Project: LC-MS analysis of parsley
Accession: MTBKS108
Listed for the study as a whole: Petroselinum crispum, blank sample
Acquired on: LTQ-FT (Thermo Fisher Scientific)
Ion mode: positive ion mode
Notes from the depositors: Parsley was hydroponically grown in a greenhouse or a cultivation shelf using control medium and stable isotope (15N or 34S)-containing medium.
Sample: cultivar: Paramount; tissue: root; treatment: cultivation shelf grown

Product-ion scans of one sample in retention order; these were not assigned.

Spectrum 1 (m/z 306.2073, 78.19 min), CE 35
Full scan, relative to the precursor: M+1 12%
148.0240	10
164.0077	5
166.1114	4
178.0778	10
180.1265	3
232.2604	2
237.1597	3
246.2979	2
256.2595	3
263.1896	9
274.1904	100
278.2567	3
288.2125	40
289.1702	2

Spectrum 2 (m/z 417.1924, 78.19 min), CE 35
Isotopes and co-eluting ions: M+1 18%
152.9998	12
168.9854	21
171.0668	12
203.1554	16
213.1516	19
223.1292	13
227.1536	18
239.1646	50
241.1375	26
245.1492	23
266.9892	15
274.2871	21
281.1019	17
319.1136	15
329.1733	14
333.2619	40
355.2773	18
357.3330	13
371.1349	13
389.4143	54
399.2372	100
400.3852	80

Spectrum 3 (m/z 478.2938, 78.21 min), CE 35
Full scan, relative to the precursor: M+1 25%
337.3293	100
460.3689	4

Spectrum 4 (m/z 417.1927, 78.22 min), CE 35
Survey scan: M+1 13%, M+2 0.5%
169.0122	23
199.1242	16
203.2269	29
213.1026	23
223.1346	17
227.1507	25
231.0821	18
239.1622	55
241.1843	33
245.2301	22
265.2134	17
281.2440	27
319.2098	25
329.2171	28
333.1394	76
337.1878	19
355.1192	25
357.3006	25
371.2670	19
389.3411	57
399.3207	100
400.2758	97

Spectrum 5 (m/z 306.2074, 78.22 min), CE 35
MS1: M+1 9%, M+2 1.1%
146.0394	2
148.0745	10
164.0825	5
166.0813	5
178.0656	10
180.1596	4
223.2144	3
232.2181	3
246.2359	2
256.2118	4
263.2704	11
274.1990	100
278.2842	3
288.1784	48

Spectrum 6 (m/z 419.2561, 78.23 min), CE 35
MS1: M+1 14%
144.0492	7
171.0677	2
193.1847	2
196.0594	2
210.0875	4
225.1493	3
239.1660	13
249.0047	2
259.2561	6
276.2985	3
290.1692	2
292.1374	3
293.1918	4
373.3618	7
383.3196	27
384.3472	16
390.2146	3
391.2789	4
401.2207	100
402.3538	49

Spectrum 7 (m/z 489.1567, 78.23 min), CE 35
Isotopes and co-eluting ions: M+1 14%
202.8593	8
264.1768	5
269.0036	13
279.0718	40
280.2902	6
323.2083	5
325.8794	6
351.2261	100
353.1947	13
359.1531	11
365.1950	7
369.2851	20
378.2634	11
398.3010	6
429.1519	5
444.4407	80
445.5228	27
454.0114	5
461.3632	13
466.7808	7
470.4909	24
471.3327	45

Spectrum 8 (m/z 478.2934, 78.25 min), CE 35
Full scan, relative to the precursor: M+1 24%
337.2819	100
460.2629	5

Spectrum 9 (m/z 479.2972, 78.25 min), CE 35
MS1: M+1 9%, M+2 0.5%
337.3176	100
338.2962	27
460.2297	5
461.2557	2

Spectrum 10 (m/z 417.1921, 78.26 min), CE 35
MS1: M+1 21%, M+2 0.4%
153.0830	16
169.0016	28
171.0717	24
197.0730	16
199.1841	18
203.1173	27
223.2079	16
227.2021	28
239.1672	27
241.1944	28
245.1667	36
265.1733	18
281.1470	21
319.2369	18
329.2118	24
333.1931	82
337.2245	22
355.3230	25
357.2298	22
389.3250	65
399.2429	100
400.2293	61

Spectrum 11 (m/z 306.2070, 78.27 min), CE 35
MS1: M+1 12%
146.0407	2
148.0354	8
164.0529	4
166.1000	5
178.0268	9
180.1137	4
223.1384	2
232.1807	5
237.2293	2
256.2957	3
263.1256	9
274.2375	100
278.2372	3
288.2077	45

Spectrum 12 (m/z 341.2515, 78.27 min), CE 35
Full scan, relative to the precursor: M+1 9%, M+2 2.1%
108.9610	2
120.9745	3
135.0865	4
149.0941	5
217.1613	3
243.2214	4
247.1910	5
305.2203	3
323.2734	100
324.3491	4

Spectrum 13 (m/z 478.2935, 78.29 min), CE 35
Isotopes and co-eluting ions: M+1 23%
337.2953	100
338.3179	54
460.3072	5
461.2588	3

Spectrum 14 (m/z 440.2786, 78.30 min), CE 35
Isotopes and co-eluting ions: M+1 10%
205.1079	3
209.0058	3
233.2060	5
248.0398	7
260.1672	5
265.8077	3
287.1938	3
299.2688	82
306.2766	4
314.3825	3
320.2570	8
363.4134	3
369.2921	5
378.7410	5
381.3474	3
385.2797	4
396.9877	3
399.4090	4
418.9627	5
422.2963	100
423.3463	6
431.0608	13

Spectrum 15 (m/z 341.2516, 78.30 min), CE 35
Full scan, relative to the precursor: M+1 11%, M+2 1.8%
120.9047	4
135.0892	3
146.9062	2
149.0908	5
161.0103	2
217.1975	2
243.1992	5
245.2603	2
247.2923	5
305.3088	2
313.2763	3
323.2441	100
324.3704	3

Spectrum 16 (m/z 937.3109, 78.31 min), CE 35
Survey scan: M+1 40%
403.2259	18
508.4404	25
541.5820	21
633.5600	100
665.2722	30
682.2925	16
683.2846	21
692.8842	16
696.3215	18
734.3852	70
781.3810	25
808.8544	23
817.5016	20
918.9329	66

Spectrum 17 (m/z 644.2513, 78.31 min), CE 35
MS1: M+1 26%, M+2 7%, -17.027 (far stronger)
351.2643	100
378.4136	2
381.8138	3
421.3362	3
463.8040	2
467.3627	5
470.3946	2
480.1075	4
485.2521	2
488.9262	32
502.9877	9
512.5955	3
532.3888	3
579.9095	3
591.7454	4
596.1857	4
614.4957	3
620.8154	2
625.2947	3
626.8297	40
627.7403	3
634.6964	7

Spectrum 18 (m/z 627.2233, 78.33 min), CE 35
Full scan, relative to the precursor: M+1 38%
241.0985	2
299.2326	6
351.2479	100
365.2264	6
386.1027	2
471.2179	5
485.2566	3
488.5302	11
489.1788	32
506.1411	3
507.1469	3
591.3317	3
608.7126	4
609.3318	13

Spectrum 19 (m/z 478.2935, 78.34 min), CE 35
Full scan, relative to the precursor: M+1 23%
337.3070	100
338.3152	69
460.3184	7
461.3286	4

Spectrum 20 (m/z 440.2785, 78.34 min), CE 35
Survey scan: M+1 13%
149.9261	2
180.1108	3
299.3569	82
327.0122	2
328.3669	2
359.3069	3
360.8335	3
370.1348	5
381.0399	2
386.2033	2
405.0271	3
408.2828	7
409.9864	3
422.2258	100
423.8232	4
431.7996	4

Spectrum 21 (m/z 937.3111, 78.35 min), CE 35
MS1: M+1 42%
328.2350	44
485.5676	23
581.4097	30
615.7070	28
652.9501	28
662.1984	23
665.8627	25
723.3756	30
741.4022	54
758.5004	28
798.4107	63
809.1426	40
816.5609	100
833.9076	32
850.4842	28
900.3052	84
918.7669	61
919.5489	35

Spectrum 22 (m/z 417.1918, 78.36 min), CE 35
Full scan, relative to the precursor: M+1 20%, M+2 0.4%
168.8621	24
185.0870	18
199.1085	16
203.0369	16
227.2009	28
239.1424	40
241.1677	16
245.2372	22
274.2824	19
281.0596	21
319.1399	14
329.2556	36
333.1435	49
334.2275	23
355.2793	22
357.1982	27
372.3416	17
389.3542	51
390.4157	30
399.2401	76
400.2899	100
401.2519	16

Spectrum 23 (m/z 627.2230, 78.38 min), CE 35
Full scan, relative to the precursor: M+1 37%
299.2039	3
351.1575	100
365.1532	7
471.2109	6
485.2536	3
488.4083	6
489.0961	30
506.1725	5
507.1981	3
591.3453	4
609.0867	18

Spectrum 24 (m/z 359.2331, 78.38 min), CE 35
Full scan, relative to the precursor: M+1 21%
276.2108	9
282.2399	4
296.2480	4
299.2260	2
300.3104	4
314.3195	12
317.3885	3
324.2608	10
331.3101	12
341.2484	17
342.2515	100

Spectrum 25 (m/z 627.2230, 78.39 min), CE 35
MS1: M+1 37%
299.8955	3
351.2003	100
352.1282	84
366.1713	4
411.4092	2
417.3328	4
418.4859	3
435.4984	2
443.4303	2
472.3206	5
486.3374	6
488.9238	36
489.9928	49
555.0515	4
568.4823	3
591.8268	4
592.4435	5
609.6092	15
610.4105	28

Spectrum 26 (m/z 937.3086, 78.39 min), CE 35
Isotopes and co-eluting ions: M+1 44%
466.9735	100
478.1367	77
501.5925	65
566.7385	42
758.2747	69
759.8611	42
790.7454	46
800.3568	95
806.9825	34
861.1653	69
872.5156	57
879.6415	69
890.7396	38
892.1690	65
893.4898	50
909.3268	73
919.0107	95

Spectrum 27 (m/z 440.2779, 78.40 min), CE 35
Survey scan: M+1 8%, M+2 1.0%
174.1323	3
299.2270	62
301.0754	3
340.0771	2
376.2327	5
394.1638	4
412.2097	5
422.2011	100
423.0394	2
431.3279	3

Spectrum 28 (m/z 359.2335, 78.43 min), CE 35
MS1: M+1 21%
150.0691	2
259.2658	2
276.2471	10
282.3358	4
296.2263	4
299.2543	3
314.3271	14
317.3878	3
324.2713	11
331.2816	13
342.2605	100

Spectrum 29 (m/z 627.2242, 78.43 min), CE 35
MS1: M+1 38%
182.1186	3
294.1631	4
299.2479	6
332.0509	3
349.3494	3
351.2125	100
352.2035	92
366.2977	3
446.4769	4
458.2705	3
472.2235	3
482.5198	3
489.1085	39
490.1461	36
504.0204	8
507.3079	3
537.2849	3
564.1629	4
591.4655	5
599.1676	3
609.3820	8
610.2558	34

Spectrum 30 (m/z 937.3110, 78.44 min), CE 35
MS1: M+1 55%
414.6867	40
437.1977	19
469.4359	34
473.8183	19
520.2141	34
645.6223	28
664.7506	34
751.5565	25
757.8538	48
783.4252	40
799.4832	87
800.0869	31
823.8659	31
873.7827	85
884.6547	34
901.5788	25
905.3087	34
906.3329	70
919.2634	100
920.0480	36

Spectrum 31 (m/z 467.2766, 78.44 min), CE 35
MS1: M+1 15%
386.3568	6
403.2951	97
417.3273	4
435.3463	100
449.2567	3

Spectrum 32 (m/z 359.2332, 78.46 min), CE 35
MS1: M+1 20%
259.3029	2
276.2090	9
282.2083	4
296.2798	4
299.2531	2
300.2948	5
313.3364	3
314.2885	13
317.3958	3
324.3071	10
331.3350	13
341.2219	21
342.2674	100

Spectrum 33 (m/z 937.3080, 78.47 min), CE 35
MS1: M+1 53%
482.2382	21
499.4390	31
577.9426	18
639.6396	26
662.4262	33
663.5065	21
680.2759	37
737.1023	15
758.3287	26
785.8647	33
799.2068	38
816.8983	41
850.4990	17
865.5562	30
874.9711	18
876.7940	20
884.3469	26
887.3641	23
893.6694	23
901.6934	18
919.3070	100
920.5244	20

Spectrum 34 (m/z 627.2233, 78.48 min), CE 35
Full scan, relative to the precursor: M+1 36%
272.0807	11
336.3256	6
351.2310	99
352.2307	100
364.8674	8
366.3510	10
472.3389	10
474.1627	9
485.5682	10
488.9704	29
489.9287	97
490.5320	9
494.4128	11
507.1940	7
508.1144	15
512.0687	7
552.0742	15
576.9325	6
585.6166	8
592.4907	14
609.5296	23
610.2117	64

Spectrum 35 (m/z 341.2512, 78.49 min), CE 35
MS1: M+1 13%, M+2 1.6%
109.0286	2
121.0642	4
135.0588	4
146.9782	2
161.0575	3
217.1073	3
245.2331	3
247.2344	5
305.2597	3
323.2497	100

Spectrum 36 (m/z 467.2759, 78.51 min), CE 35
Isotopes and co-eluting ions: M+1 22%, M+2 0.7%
338.2657	2
386.3748	6
403.2752	92
417.3248	2
435.3049	100
449.2563	2

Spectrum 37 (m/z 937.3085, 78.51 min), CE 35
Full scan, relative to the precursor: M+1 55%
565.4083	33
577.2339	63
662.6061	27
681.5959	27
701.6988	27
782.5699	46
783.5662	27
785.5176	25
799.4404	45
818.4297	38
893.6017	86
919.2869	100
919.9002	43
920.5994	25

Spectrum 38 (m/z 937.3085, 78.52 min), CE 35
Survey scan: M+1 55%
542.6121	35
753.1821	40
755.2155	30
768.6050	30
786.6334	42
790.9861	35
804.5735	39
805.2977	25
845.1502	28
863.5076	39
876.9235	42
895.7391	74
902.4565	100
907.6417	44
920.2880	63
921.9560	60

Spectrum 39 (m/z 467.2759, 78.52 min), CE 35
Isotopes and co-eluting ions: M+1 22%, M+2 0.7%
338.3731	2
386.3123	6
387.3147	4
403.3115	94
404.3493	63
417.3793	4
418.3374	4
435.3117	100
436.3374	67
450.2622	18

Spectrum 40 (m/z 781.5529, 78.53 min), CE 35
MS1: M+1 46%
271.3051	18
421.3719	9
443.4422	8
448.1935	10
453.3936	9
502.4857	10
533.3334	10
562.8153	10
652.6891	11
678.3375	13
684.9318	11
685.5652	12
688.0947	14
696.1772	15
697.8808	22
701.0270	11
705.1086	16
706.3792	12
707.9193	11
735.1649	29
741.6189	15
763.1680	100

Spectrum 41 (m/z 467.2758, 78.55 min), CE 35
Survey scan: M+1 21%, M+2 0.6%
338.3729	2
386.2426	5
387.2840	3
403.2894	84
404.3996	61
417.4207	3
418.3157	3
435.2896	100
436.3629	70
450.4096	11

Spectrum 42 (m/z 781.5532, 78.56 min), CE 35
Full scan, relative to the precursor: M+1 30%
252.1335	32
254.0013	39
271.0600	35
379.4507	30
506.5268	30
542.4252	30
571.4865	41
629.0217	30
637.8268	30
646.3867	32
648.6924	37
653.5680	41
688.0556	100
693.3941	35
709.1799	46
726.0137	28
729.5630	50
730.6946	41
736.1589	30
749.8755	34
762.9571	94
764.5063	77

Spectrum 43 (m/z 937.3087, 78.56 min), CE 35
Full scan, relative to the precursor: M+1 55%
559.1873	63
578.1437	43
632.6783	53
653.4598	53
668.4256	64
680.0617	58
727.4384	43
773.0696	58
809.5772	78
819.3275	53
877.7632	58
904.5369	68
907.1365	53
919.5606	93
920.5732	100

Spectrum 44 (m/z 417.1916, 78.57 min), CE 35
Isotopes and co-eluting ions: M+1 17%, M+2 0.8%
190.0563	4
221.1000	5
225.1868	8
239.2166	5
263.2297	6
267.1959	5
272.2692	9
273.1966	26
276.2381	14
290.2795	19
292.3633	22
293.1944	19
308.2498	6
356.3640	6
373.2690	10
374.3600	8
375.4178	7
383.2206	12
384.3041	17
391.4286	6
401.1960	100
402.2701	37

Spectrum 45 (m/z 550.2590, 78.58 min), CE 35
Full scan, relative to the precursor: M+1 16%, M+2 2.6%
372.4552	2
403.3239	100
421.1373	14
475.3271	9
532.1918	7

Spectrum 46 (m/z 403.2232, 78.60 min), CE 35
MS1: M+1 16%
233.2089	4
251.1549	30
262.1368	5
274.1822	13
279.1677	5
291.1994	7
339.7843	2
340.4194	5
347.2956	9
357.2518	10
358.3072	8
367.4007	3
368.2140	12
375.3128	61
385.2786	62
386.2760	100

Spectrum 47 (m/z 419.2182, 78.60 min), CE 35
137.9496	5
208.1077	6
221.1492	5
225.0120	13
249.2016	5
267.0423	6
272.2247	7
273.1754	40
276.1980	8
290.2272	18
292.2253	9
293.2191	16
308.2819	9
356.3251	6
373.2124	16
374.2437	15
375.4137	10
383.3341	9
384.2966	19
391.4076	7
401.1865	100
402.3309	41

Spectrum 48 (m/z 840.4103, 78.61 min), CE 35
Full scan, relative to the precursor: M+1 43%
343.2574	5
361.0333	3
371.2600	12
387.1694	3
413.3595	7
415.2446	2
500.2612	4
507.1574	5
517.3508	5
565.4435	14
591.4580	6
608.3414	9
679.3801	2
693.7759	3
694.4388	17
711.2932	100
765.4597	24
823.3443	4

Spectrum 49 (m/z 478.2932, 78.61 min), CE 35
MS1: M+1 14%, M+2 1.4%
337.3550	100
346.2951	4
361.6705	2
404.4149	3
440.2013	3
450.3077	7
460.2000	10
468.8583	3

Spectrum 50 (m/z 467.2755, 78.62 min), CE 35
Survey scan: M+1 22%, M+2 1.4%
308.3452	3
386.3355	5
387.3243	4
403.3201	93
404.3315	70
417.3080	3
418.3362	5
435.3089	100
436.2996	78
450.3727	13

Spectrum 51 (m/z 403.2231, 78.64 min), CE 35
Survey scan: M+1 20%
130.0579	2
233.0893	5
249.2109	2
251.1290	32
262.1984	7
274.2125	14
279.1376	4
291.1544	6
292.2746	2
340.3080	7
347.3274	10
357.2573	12
358.3136	7
368.2447	13
375.2943	60
385.2466	63
386.2769	100

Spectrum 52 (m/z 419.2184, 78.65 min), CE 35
190.0897	5
221.1013	10
223.0476	6
225.1440	14
239.1784	6
249.1121	8
251.0801	6
267.1880	8
273.2276	42
290.1829	25
292.2907	8
293.2380	12
308.2998	6
356.2213	8
373.2935	14
374.3615	13
375.4281	8
383.2789	15
384.3242	21
391.3463	7
401.3141	100
402.3713	35

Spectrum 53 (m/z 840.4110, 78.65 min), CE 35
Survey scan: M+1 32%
343.1713	3
361.1849	2
371.2993	15
387.1141	3
397.3963	2
413.2521	5
415.0612	5
499.4227	3
500.2663	3
507.1793	3
517.2947	3
533.4409	3
565.3054	15
591.4763	3
608.3544	7
694.3942	14
711.2598	100
765.5447	18
821.3321	3
822.6769	4

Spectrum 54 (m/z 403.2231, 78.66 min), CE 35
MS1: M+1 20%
233.0677	3
251.1392	24
252.1957	5
262.1602	4
274.2701	11
275.2911	3
279.1051	4
291.1670	5
292.2562	3
340.2790	5
347.3138	6
348.2965	2
357.3541	8
358.2925	7
359.3797	2
368.2874	10
369.2930	3
375.2841	47
376.4202	15
385.2552	51
386.2682	100
387.2675	27

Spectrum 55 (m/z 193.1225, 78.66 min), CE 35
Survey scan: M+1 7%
90.9889	3
104.9600	9
122.9427	5
136.9836	18
147.0007	100
149.0621	4
165.0732	6
175.0433	41

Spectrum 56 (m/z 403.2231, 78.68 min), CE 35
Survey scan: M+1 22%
130.0583	2
233.1385	4
251.1333	35
257.1697	2
262.1570	6
273.2722	2
274.2215	13
279.1203	4
291.1740	6
340.3262	8
347.2879	13
357.2929	12
358.3715	7
367.4488	5
368.3432	12
375.2812	60
385.2363	63
386.2630	100

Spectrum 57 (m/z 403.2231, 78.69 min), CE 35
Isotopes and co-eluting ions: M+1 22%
130.0685	2
233.0687	4
251.1415	26
252.2243	3
262.1700	5
274.2372	11
279.2109	5
291.1495	5
292.2778	2
340.3255	5
347.3198	7
357.3064	8
358.3189	7
367.3221	2
368.2685	9
375.3042	49
376.3098	10
385.2453	57
386.2812	100
387.2775	19

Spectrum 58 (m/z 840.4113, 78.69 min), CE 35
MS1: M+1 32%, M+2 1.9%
343.1925	3
361.0783	5
371.2444	16
375.2115	4
387.1239	5
397.3322	3
413.2912	4
425.3365	3
499.3713	4
500.3327	8
507.2158	6
517.2758	3
565.4025	15
591.4406	7
607.7104	3
608.4147	7
692.2930	2
694.2280	16
711.3044	100
765.4649	22
822.5348	7
823.5042	3

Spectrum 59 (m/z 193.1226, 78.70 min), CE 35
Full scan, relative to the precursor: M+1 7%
91.0206	3
104.9726	9
122.9523	5
136.9872	18
147.0075	100
149.1439	4
165.0486	6
174.9654	43

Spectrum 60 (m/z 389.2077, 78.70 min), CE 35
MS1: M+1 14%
191.1442	4
199.0599	3
209.1101	8
219.1001	7
237.0549	100
274.2541	4
326.1883	5
333.3348	4
343.3123	4
344.3351	3
354.2788	3
361.2496	19
371.2205	44
372.3118	22
